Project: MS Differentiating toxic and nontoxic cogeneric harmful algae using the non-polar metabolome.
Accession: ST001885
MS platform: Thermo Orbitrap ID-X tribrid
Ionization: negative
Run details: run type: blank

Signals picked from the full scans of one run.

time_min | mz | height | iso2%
2.36 | 357.312 | 1.5e5 | -
2.36 | 556.132 | 1.3e5 | -
2.36 | 554.134 | 1.3e5 | -
2.36 | 373.194 | 1.2e5 | -
2.37 | 158.975 | 3.4e6 | -
2.37 | 429.267 | 5.0e5 | -
2.37 | 159.975 | 4.5e5 | -
2.37 | 432.126 | 4.4e5 | 44
2.37 | 430.129 | 2.8e5 | -
2.37 | 570.308 | 2.7e5 | -
2.37 | 439.380 | 1.9e5 | -
2.38 | 367.264 | 1.1e6 | -
2.38 | 349.241 | 3.8e5 | -
2.38 | 437.268 | 2.0e5 | -
2.39 | 353.142 | 3.5e5 | -
2.39 | 453.395 | 2.9e5 | -
2.39 | 529.334 | 2.4e5 | -
2.39 | 457.402 | 1.5e5 | -
2.40 | 451.380 | 4.8e5 | -
2.40 | 293.176 | 2.9e5 | -
2.40 | 443.302 | 2.3e5 | -
2.40 | 653.376 | 2.2e5 | -
2.40 | 997.811 | 2.1e5 | 29
2.40 | 513.302 | 2.0e5 | -
2.40 | 685.466 | 1.7e5 | -
2.40 | 509.362 | 1.7e5 | -
2.40 | 553.389 | 1.6e5 | -
2.40 | 641.440 | 1.5e5 | -
2.40 | 487.299 | 1.5e5 | -
2.40 | 455.411 | 1.4e5 | -
2.41 | 667.533 | 5.1e7 | 9
2.41 | 666.536 | 1.2e7 | -
2.41 | 375.275 | 2.4e6 | 2
2.41 | 429.195 | 2.2e6 | 3
2.41 | 735.520 | 1.7e6 | 8
2.41 | 365.246 | 1.4e6 | 35
2.41 | 724.459 | 7.2e5 | 11
2.41 | 457.318 | 6.9e5 | -
2.41 | 313.239 | 6.7e5 | -
2.41 | 1358.057 | 5.6e5 | 38
